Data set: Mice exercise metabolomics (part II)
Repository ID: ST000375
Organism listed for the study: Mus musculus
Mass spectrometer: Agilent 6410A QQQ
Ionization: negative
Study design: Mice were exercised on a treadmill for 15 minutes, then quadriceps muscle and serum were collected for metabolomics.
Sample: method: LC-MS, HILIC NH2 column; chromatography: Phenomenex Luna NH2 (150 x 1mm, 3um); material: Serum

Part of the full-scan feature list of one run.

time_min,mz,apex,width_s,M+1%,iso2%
26.40,156.951,1.3e3,24,-,-
26.41,249.044,2.3e3,4,-,-
26.41,967.002,2.1e3,242,-,-
26.41,352.861,1.0e3,20,-,-
26.43,440.882,1.4e3,7,-,-
26.43,186.980,9.4e2,14,-,-
26.45,396.873,2.8e3,6,-,-
26.45,260.925,1.2e3,37,-,-
26.48,330.926,3.7e3,5,-,-
26.48,310.911,2.2e3,8,-,-
26.48,395.870,9.1e2,25,-,-
26.48,290.916,8.6e2,5,-,-
26.50,329.931,8.6e2,15,-,-
26.51,283.268,1.5e3,46,-,-
26.51,338.905,1.2e3,5,-,-
26.51,313.915,1.2e3,14,-,-
26.55,292.901,2.6e3,10,-,-
26.55,257.929,2.2e3,18,-,-
26.55,198.959,9.7e2,36,-,-
26.56,364.892,2.3e3,42,-,-
26.56,332.919,1.8e3,51,-,-
26.56,338.901,1.3e3,6,-,-
26.56,272.889,1.2e3,26,28,-
26.58,330.924,3.5e3,29,-,-
26.58,287.916,2.0e3,32,-,-
26.60,325.026,1.0e3,15,-,-
26.61,292.896,3.0e3,27,-,-
26.61,197.813,1.7e3,17,-,-
26.61,143.112,8.5e2,52,-,-
26.63,297.829,1.7e3,20,-,-
26.63,193.059,1.3e3,7,-,-
26.63,186.978,1.2e3,16,-,-
26.63,177.047,9.8e2,32,-,-
26.65,297.826,1.5e3,8,-,-
26.66,313.913,1.4e3,24,-,-
26.66,329.927,9.5e2,21,-,-
26.68,199.811,1.3e3,42,-,-
26.68,338.905,1.1e3,11,-,-
26.68,997.021,1.0e3,12,-,-
26.70,214.920,1.9e3,38,-,-
26.70,194.911,1.6e3,19,-,-
26.70,1040.038,1.0e3,80,-,-
26.70,194.942,9.9e2,17,-,-
26.73,299.824,1.7e3,36,-,-
26.73,160.847,1.3e3,34,-,-
26.73,171.143,1.1e3,12,-,-
26.73,289.918,9.9e2,25,-,-
26.75,209.074,1.2e3,39,-,-
26.75,416.270,9.0e2,13,-,-
26.75,289.911,8.8e2,19,-,-
26.76,219.850,1.8e3,35,-,-
26.76,337.903,1.2e3,15,-,-
26.76,221.848,1.2e3,31,-,-
26.76,290.910,9.2e2,22,-,-
26.76,333.804,8.6e2,9,-,-
26.78,274.889,8.9e2,25,-,-
26.80,257.825,2.5e3,34,-,-
26.80,157.128,1.6e3,28,-,-
26.80,174.064,1.4e3,22,-,-
26.80,513.290,1.1e3,13,-,-
26.80,259.820,8.7e2,6,-,-
26.81,173.963,3.1e3,46,-,-
26.81,197.812,1.7e3,6,-,-
26.81,134.897,9.5e2,6,-,-
26.81,470.260,9.5e2,34,-,-
26.83,174.960,2.9e3,82,-,-
26.83,171.147,1.3e3,17,-,-
26.85,255.828,2.4e3,27,-,-
26.85,332.923,1.4e3,20,-,-
26.85,186.980,1.2e3,19,-,-
26.85,407.283,9.8e2,19,-,-
26.86,195.816,1.5e3,44,-,-
26.86,248.052,1.4e3,31,-,-
26.86,958.973,1.3e3,419,-,-
26.86,177.049,1.1e3,13,-,-
26.86,475.299,9.6e2,7,-,-
26.86,460.238,8.8e2,22,-,-
26.88,364.893,2.2e3,12,35,67
26.88,271.164,1.4e3,9,-,-
26.88,447.278,1.0e3,21,-,-
26.88,504.284,8.9e2,19,-,-
26.90,233.932,3.0e3,6,-,-
26.90,116.967,1.0e3,32,-,-
26.90,515.288,9.9e2,28,-,-
26.90,253.026,9.3e2,6,-,-
26.90,423.278,8.8e2,22,-,-
26.91,449.294,1.3e3,26,-,-
26.91,274.892,9.0e2,10,-,-
26.93,503.281,2.4e3,33,-,-
26.93,501.271,1.5e3,24,-,-
26.93,330.981,1.4e3,14,-,-
26.93,661.376,1.1e3,29,52,-
26.93,416.274,1.1e3,15,-,-
26.93,446.247,9.6e2,8,-,-
26.95,433.300,2.6e3,25,35,-
26.95,255.830,2.4e3,17,-,-
26.95,199.176,1.7e3,13,-,-
26.95,193.062,1.3e3,20,-,-
26.95,192.074,1.2e3,22,-,-
26.95,477.270,1.2e3,27,-,-
26.95,380.981,1.2e3,12,-,-
26.95,211.940,1.1e3,8,-,-
26.95,274.060,9.8e2,19,-,-
26.95,230.994,9.8e2,13,-,-
26.96,487.289,3.5e3,25,-,-
26.96,494.973,1.6e3,11,-,-
26.96,195.820,1.5e3,9,-,-
26.96,221.851,1.4e3,14,-,-
26.96,156.954,1.2e3,8,-,-
26.96,444.984,1.0e3,9,-,-
26.96,430.982,9.2e2,11,-,-
26.98,489.284,2.1e3,29,-,-
26.98,196.909,1.3e3,34,-,-
26.98,280.992,1.0e3,16,-,-
26.98,513.302,9.7e2,26,-,-
26.98,259.823,9.7e2,8,-,-
27.00,209.945,2.2e3,9,-,-
27.00,325.025,2.0e3,28,-,-
27.00,157.130,1.9e3,18,-,-
27.00,345.096,1.4e3,21,-,-
27.00,594.971,1.2e3,7,-,-
27.00,644.959,1.2e3,9,-,-
27.00,214.925,1.2e3,9,-,-
27.00,271.168,1.2e3,12,-,-
27.00,544.973,9.7e2,9,-,-
27.01,235.188,3.2e3,17,-,-
27.01,364.897,2.3e3,27,-,-
27.01,119.036,2.2e3,8,-,-
27.01,261.064,2.2e3,13,-,-
27.01,281.259,2.0e3,9,-,-
27.01,250.990,1.1e3,6,-,-
27.01,268.906,1.0e3,7,-,-
27.01,248.056,1.0e3,6,-,-
27.01,235.117,8.9e2,5,-,-
27.01,329.101,8.9e2,18,-,-
27.03,227.208,3.1e3,9,-,-
27.03,281.253,1.9e3,10,-,-
27.03,488.290,1.3e3,11,-,-
27.03,505.280,1.2e3,35,-,-
27.03,515.284,1.0e3,11,-,-
27.03,341.034,8.9e2,10,-,-
27.03,289.913,8.8e2,8,-,-
27.03,290.912,8.8e2,15,-,-
27.03,694.960,8.6e2,11,-,-
27.06,174.065,1.4e3,9,-,-
27.06,257.931,1.1e3,6,-,-
27.06,390.260,1.0e3,20,-,-
27.06,444.248,1.0e3,31,-,-
27.06,211.937,9.2e2,33,-,-
27.08,209.939,2.2e3,64,-,-
27.08,635.362,1.6e3,29,-,-
27.08,134.902,1.2e3,15,-,-
27.08,263.061,1.1e3,30,-,-
27.08,529.292,1.1e3,35,-,-
27.08,115.081,9.1e2,25,-,-
27.10,285.105,2.4e3,36,-,-
27.10,997.015,1.3e3,80,-,-
27.10,965.522,1.1e3,7,-,-
27.10,463.280,1.0e3,16,-,-
27.10,241.222,9.3e2,10,-,-
27.10,486.266,8.9e2,14,-,-
27.11,59.019,1.1e3,106,-,-
27.16,209.948,2.0e3,5,-,-
27.16,330.992,9.1e2,5,-,-
27.25,503.278,1.7e3,14,45,-
27.25,327.023,1.2e3,7,-,-
27.25,635.360,1.1e3,35,-,-
27.26,119.033,2.8e3,110,-,-
27.26,143.111,1.1e3,10,-,-
27.26,444.243,9.8e2,10,-,-
27.26,517.280,9.6e2,8,-,-
27.26,156.952,9.5e2,37,-,-
27.28,433.301,2.0e3,19,-,-
27.28,257.929,1.1e3,15,-,-
27.30,364.895,2.7e3,40,-,-
27.30,487.288,2.5e3,32,-,-
27.30,325.024,2.2e3,40,-,-
27.30,297.828,1.6e3,52,-,-
27.30,489.284,1.4e3,14,-,-
27.30,259.928,9.0e2,14,-,-
27.30,221.847,8.7e2,10,-,-
27.33,174.961,2.3e3,44,-,-
27.33,248.053,1.4e3,7,-,-
27.33,250.985,1.3e3,37,-,-
27.33,199.177,9.8e2,14,-,-
27.33,326.029,8.5e2,8,-,-
27.35,336.903,2.5e3,98,-,-
27.35,287.917,2.3e3,9,-,-
27.35,311.913,1.1e3,13,-,-
27.35,275.113,9.2e2,12,-,-
27.35,488.285,8.8e2,21,-,-
27.36,258.927,3.8e3,21,-,-
27.36,234.928,3.5e3,13,-,-
27.36,339.038,1.6e3,21,-,-
27.36,285.052,9.7e2,14,-,-
27.38,489.288,1.2e3,30,-,-
27.40,249.042,4.0e3,38,-,-
27.40,310.909,1.9e3,20,-,-
27.40,235.187,1.8e3,19,-,-
27.41,289.913,1.1e3,34,-,-
